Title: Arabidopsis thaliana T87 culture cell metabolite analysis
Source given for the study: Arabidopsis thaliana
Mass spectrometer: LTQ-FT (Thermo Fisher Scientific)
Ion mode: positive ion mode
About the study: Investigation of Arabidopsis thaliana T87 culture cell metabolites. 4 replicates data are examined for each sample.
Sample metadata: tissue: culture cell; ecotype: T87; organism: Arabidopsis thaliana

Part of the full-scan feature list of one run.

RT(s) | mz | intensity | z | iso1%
1268 | 266.232 | 3.7e4 | - | -
1268 | 556.240 | 2.7e4 | - | -
1268 | 391.284 | 8.4e3 | - | -
1269 | 294.267 | 8.7e3 | - | -
1269 | 295.266 | 1.2e4 | - | -
1270 | 267.236 | 8.0e3 | - | -
1271 | 249.206 | 4.6e4 | - | -
1272 | 570.219 | 4.3e4 | - | -
1273 | 266.232 | 4.5e4 | - | -
1273 | 224.186 | 1.1e4 | - | -
1274 | 788.298 | 2.5e4 | 1 | 39
1274 | 609.219 | 1.3e4 | - | -
1275 | 271.188 | 2.8e4 | - | -
1275 | 250.209 | 9.5e3 | - | -
1275 | 391.285 | 9.0e3 | - | -
1276 | 224.185 | 1.4e4 | - | -
1277 | 639.347 | 2.4e4 | - | -
1277 | 714.262 | 2.0e4 | - | -
1277 | 294.267 | 7.2e3 | - | -
1278 | 661.329 | 2.1e4 | - | -
1279 | 295.267 | 1.3e4 | - | -
1282 | 252.217 | 2.3e4 | - | -
1283 | 820.267 | 1.2e4 | - | -
1285 | 575.174 | 1.5e4 | - | -
1287 | 207.159 | 9.6e3 | - | -
1288 | 373.128 | 1.1e4 | - | -
1289 | 404.155 | 1.6e4 | - | -
1290 | 521.203 | 1.6e4 | - | -
1290 | 561.195 | 1.1e4 | - | -
1290 | 519.198 | 9.8e3 | - | -
1291 | 556.240 | 2.1e4 | - | -
1291 | 714.262 | 2.0e4 | - | -
1295 | 252.216 | 1.5e4 | - | -
1295 | 820.267 | 1.1e4 | - | -
1295 | 250.209 | 1.0e4 | - | -
1296 | 391.285 | 9.8e3 | - | -
1298 | 252.217 | 2.1e4 | - | -
1299 | 224.185 | 8.2e3 | - | -
1301 | 223.487 | 1.1e4 | - | -
1302 | 705.238 | 2.6e4 | 1 | 44
1302 | 294.261 | 2.0e4 | - | -
1302 | 350.141 | 6.1e3 | - | -
1303 | 295.267 | 1.2e4 | - | -
1303 | 700.262 | 8.5e3 | - | -
1306 | 611.161 | 1.2e4 | - | -
1307 | 757.220 | 2.2e4 | - | -
1307 | 1064.362 | 2.1e4 | - | -
1308 | 691.394 | 1.7e4 | - | -
1308 | 535.182 | 1.3e4 | - | -
1308 | 223.489 | 8.7e3 | - | -
1308 | 570.205 | 1.5e4 | - | -
1308 | 224.185 | 1.2e4 | - | -
1309 | 373.128 | 2.0e4 | - | -
1309 | 310.165 | 1.0e4 | - | -
1309 | 1064.607 | 8.8e3 | - | -
1310 | 575.174 | 2.6e4 | - | -
1310 | 1241.929 | 2.6e4 | - | -
1310 | 570.228 | 7.0e3 | - | -
1311 | 932.198 | 4.4e4 | - | -
1311 | 932.323 | 2.4e4 | - | -
1311 | 931.446 | 2.3e4 | 1 | 93
1311 | 1242.599 | 1.7e4 | - | -
1311 | 896.354 | 1.2e4 | - | -
1312 | 1065.656 | 2.4e4 | - | -
1312 | 532.325 | 9.2e3 | - | -
1312 | 1064.466 | 8.3e3 | - | -
1312 | 1065.180 | 8.2e3 | - | -
1312 | 932.163 | 7.1e3 | - | -
1313 | 1242.265 | 3.8e4 | - | -
1313 | 1242.099 | 3.2e4 | - | -
1313 | 532.255 | 7.1e3 | - | -
1313 | 428.177 | 7.1e3 | - | -
1313 | 532.541 | 6.2e3 | - | -
1314 | 931.696 | 4.3e4 | - | -
1314 | 931.572 | 3.6e4 | 2 | 97
1314 | 1242.765 | 1.6e4 | - | -
1315 | 1064.368 | 3.8e4 | - | -
1315 | 480.169 | 2.9e4 | - | -
1315 | 1065.038 | 1.1e4 | - | -
1315 | 532.327 | 8.4e3 | - | -
1315 | 931.788 | 8.0e3 | - | -
1316 | 1242.432 | 3.2e4 | - | -
1316 | 252.217 | 2.3e4 | - | -
1316 | 1064.750 | 1.1e4 | - | -
1316 | 532.398 | 1.1e4 | - | -
1317 | 1065.368 | 4.4e4 | - | -
1317 | 697.863 | 1.4e4 | - | -
1318 | 266.232 | 4.2e4 | 1 | 16
1318 | 1065.509 | 2.9e4 | - | -
1318 | 1241.764 | 2.2e4 | - | -
1324 | 669.329 | 3.5e4 | 3 | 87
1324 | 700.282 | 1.4e4 | - | -
1325 | 537.601 | 3.0e4 | 3 | 87
1325 | 803.595 | 2.6e4 | - | -
1325 | 846.708 | 1.9e4 | - | -
1326 | 803.393 | 4.3e4 | - | -
1326 | 1003.487 | 2.3e4 | - | -
1326 | 756.272 | 1.9e4 | - | -
1327 | 803.795 | 3.5e4 | - | -
1327 | 669.161 | 3.3e4 | 3 | 154
